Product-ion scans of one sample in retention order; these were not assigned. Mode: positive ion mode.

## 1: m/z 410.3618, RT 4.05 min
strong (>30%): 308.169 408.273
medium (5-30%): 109.100 125.015 171.045 184.150 219.043 221.050 226.210 227.229 241.041 249.112 255.996 291.249 295.123 310.173 316.183 328.126 330.661 333.737 369.963 382.245

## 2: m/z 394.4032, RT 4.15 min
strong (>30%): 193.082 247.131 276.228 277.235 303.118 304.124 319.220
medium (5-30%): 138.061 217.178 242.050 248.199 257.987 264.123 265.199 271.156 288.162 290.242 297.123 330.886 342.195 360.884 392.269

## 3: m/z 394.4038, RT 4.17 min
strong (>30%): 199.066 276.227 304.117 305.131
medium (5-30%): 100.939 152.038 175.116 179.834 185.132 193.082 203.784 219.179 249.207 263.168 266.210 277.233 282.176 289.161 315.905 317.169 374.097 377.217

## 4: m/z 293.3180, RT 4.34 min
strong (>30%): 149.090 150.052 160.131 181.053 207.098 236.090 291.194
medium (5-30%): 135.117 138.960 140.921 147.115 167.110 168.980 183.140 193.158 211.063 217.195 231.167 252.130 277.062 277.240 287.074

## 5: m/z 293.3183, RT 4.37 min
strong (>30%): 207.096 275.195
medium (5-30%): 108.126 142.128 149.094 156.071 160.131 169.055 208.105 217.194 221.113 233.122 235.130 237.151 249.097 250.922 259.030 261.087 273.219 276.227 277.210 291.195

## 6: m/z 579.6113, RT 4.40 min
strong (>30%): 291.163 309.172 327.182
medium (5-30%): 247.138 277.085 292.158 293.216 294.211 307.132 307.184 308.191 310.176 311.130 328.183 332.186 345.196 350.199 376.117 444.199 513.146 561.382 562.393

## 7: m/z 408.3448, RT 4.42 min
strong (>30%): 290.248 308.173 309.172 318.241 319.241 323.150 392.215 406.251
medium (5-30%): 132.986 194.089 226.209 228.040 229.075 236.127 260.097 268.074 291.160 293.207 308.144 315.183 380.727 397.284

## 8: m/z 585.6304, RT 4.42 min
strong (>30%): 315.190
medium (5-30%): 273.905 295.158 298.174 300.694 315.119 316.190 319.218 390.920 447.160 474.166
weak (<5%): 189.947 239.136 309.170 356.218 393.150 447.228 483.260 512.301 550.390 551.391 583.285

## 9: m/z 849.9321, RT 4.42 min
strong (>30%): 291.162 309.171 327.183 579.393 580.394
medium (5-30%): 182.153 292.169 294.150 310.173 313.128 315.189 328.177 345.190 561.379 575.669 578.260 579.179 581.398 583.394 585.412 653.318 739.867

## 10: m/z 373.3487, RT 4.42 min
strong (>30%): 293.208
medium (5-30%): 294.211
weak (<5%): 100.117 134.955 163.147 169.161 177.123 195.831 201.078 202.794 213.199 219.169 229.057 275.197 291.161 293.291 295.215 297.211 312.990 315.147 337.203 341.169

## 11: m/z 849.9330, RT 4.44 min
strong (>30%): 291.161 309.172 327.183 579.392 580.395
medium (5-30%): 292.164 310.175 315.190 328.185 581.395 583.383
weak (<5%): 293.167 295.156 311.177 329.190 331.169 345.193 561.379 562.372 582.396 584.376 585.412

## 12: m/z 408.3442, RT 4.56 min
strong (>30%): 293.208 307.131 308.174 309.170 310.167
medium (5-30%): 95.085 123.116 139.103 176.142 178.128 209.030 238.030 262.123 277.155 284.105 290.238 290.706 291.160 320.028 349.150 358.115 392.156

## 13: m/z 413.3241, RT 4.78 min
strong (>30%): 133.062 148.116 211.064 229.068 255.250 257.105 293.202 325.163 345.185 373.209 374.123 375.132 376.126 378.118 411.131
medium (5-30%): 239.106 240.090 289.233 323.152 357.190 362.694 394.232

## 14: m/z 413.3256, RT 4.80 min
strong (>30%): 99.011 139.110 149.091 156.977 176.031 189.164 209.085 211.107 227.104 229.069 239.093 257.109 258.102 269.105 279.073 307.160 336.981 342.184 343.183 344.215 361.066 372.998

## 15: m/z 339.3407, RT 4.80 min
strong (>30%): 235.129 291.192
medium (5-30%): 121.060 219.172 236.129 292.192 309.205 337.201 337.230
weak (<5%): 57.041 81.886 94.077 105.073 121.105 164.084 179.968 180.953 194.130 220.174 254.036 263.158 307.192

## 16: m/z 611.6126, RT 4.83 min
strong (>30%): 239.093 257.104 307.156 325.167
medium (5-30%): 209.085 211.064 213.019 221.082 235.128 237.075 240.096 245.106 258.106 271.115 275.115 292.196 308.160 326.173 331.173 343.181 507.295 508.293

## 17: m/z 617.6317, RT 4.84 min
strong (>30%): 331.184
medium (5-30%): 116.991 140.081 159.035 187.068 216.111 234.120 245.106 250.062 291.189 313.174 321.265 331.282 332.187 333.196 347.179
weak (<5%): 201.087 239.093 313.258 329.153 331.124 333.142

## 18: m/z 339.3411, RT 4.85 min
strong (>30%): 235.129
medium (5-30%): 121.061 194.126 236.133 291.192 292.194 309.200
weak (<5%): 95.083 120.051 148.119 195.135 211.126 217.193 237.135 241.136 249.145 293.199 308.160 319.263 320.267 321.276 337.267

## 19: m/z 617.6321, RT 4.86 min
strong (>30%): 331.183
medium (5-30%): 215.095 245.111 257.112 261.090 313.172 332.187
weak (<5%): 64.993 128.842 131.009 145.025 187.072 227.091 243.083 258.141 279.027 314.176 316.118 325.164 330.159 331.325 333.198

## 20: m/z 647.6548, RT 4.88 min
strong (>30%): 257.112 313.173 331.182 332.184
medium (5-30%): 145.025 187.090 216.107 233.112 243.088 245.114 251.196 261.094 287.075 292.202 333.190 343.197 361.191 363.195 376.244 377.238 378.233 380.405

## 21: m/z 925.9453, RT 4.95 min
strong (>30%): 257.109 313.173 611.381 639.380 640.384
medium (5-30%): 211.061 229.074 239.094 245.112 307.156 308.161 314.173 325.169 331.183 332.188 343.175 353.167 479.264 612.383 641.388 922.010 923.011

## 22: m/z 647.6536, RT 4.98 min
strong (>30%): 229.078 331.183 359.218 361.193
medium (5-30%): 181.123 187.070 188.077 189.090 201.121 205.081 217.081 230.085 313.173 315.191 332.186 336.258 339.208 360.221 362.194 363.174 513.234 622.296

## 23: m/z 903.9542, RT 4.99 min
strong (>30%): 331.185 617.400
medium (5-30%): 245.111 257.111 313.173 314.179 332.188 618.403 619.403
weak (<5%): 187.067 188.076 217.079 239.094 243.088 258.112 309.202 311.150 325.167 612.384 613.381 614.391 621.367

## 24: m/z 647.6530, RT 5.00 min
strong (>30%): 229.080 313.174 331.185 359.217
medium (5-30%): 133.099 173.053 188.075 202.090 217.078 230.084 249.179 255.049 257.107 312.864 314.175 315.189 316.194 329.166 361.196 362.198 363.198 365.139

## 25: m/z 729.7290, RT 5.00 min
strong (>30%): 309.202 383.217 443.238
medium (5-30%): 235.130 310.203 323.194 384.227 444.243 445.246
weak (<5%): 149.092 249.990 263.314 291.199 324.202 350.259 384.273 401.228 413.170 441.295 460.211 461.253 484.271

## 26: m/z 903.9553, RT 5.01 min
strong (>30%): 331.185 617.400
medium (5-30%): 188.077 217.080 245.110 257.110 313.174 325.166 332.189 618.403
weak (<5%): 187.067 215.060 229.071 243.087 314.179 326.168 331.240 612.394 613.389 616.376 619.406 621.368

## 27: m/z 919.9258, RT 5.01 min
strong (>30%): 501.248 633.366 634.369 639.379
medium (5-30%): 204.051 251.051 257.107 279.087 313.176 315.192 331.181 347.158 348.148 353.167 405.155 433.186 434.188 597.323 633.465 635.366 677.972 789.991

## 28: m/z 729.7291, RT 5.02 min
strong (>30%): 309.202 383.217 443.239
medium (5-30%): 149.094 235.132 236.136 310.203 323.195 384.221 401.227 444.244 445.241 461.250
weak (<5%): 132.129 165.087 185.095 189.167 221.110 291.191 324.203 413.169 446.244

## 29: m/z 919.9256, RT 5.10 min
strong (>30%): 229.076 313.171 325.167 347.159 405.154 501.247 502.247 633.363 639.378 789.987
medium (5-30%): 192.979 215.069 307.159 309.204 331.181 406.161 487.228 597.335 635.363 637.351 639.456 640.386

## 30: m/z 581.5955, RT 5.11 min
strong (>30%): 291.192 292.197 293.199 313.174
medium (5-30%): 172.080 179.099 207.098 211.060 227.055 229.070 235.132 275.013 275.217 293.071 294.200 308.157 309.200 310.198 314.177 325.165 343.168 514.280

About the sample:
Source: Cyanobacteria
MS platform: maXis
Preparation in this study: Cyanobacterial extracts fractionated in 96-well plates, analyzed by LC-ESI-qToF MS/MS on a maXis instrument.
Method: LC-ESI-qToF MS/MS, maXis
Title: Cyanobacteria
Accession: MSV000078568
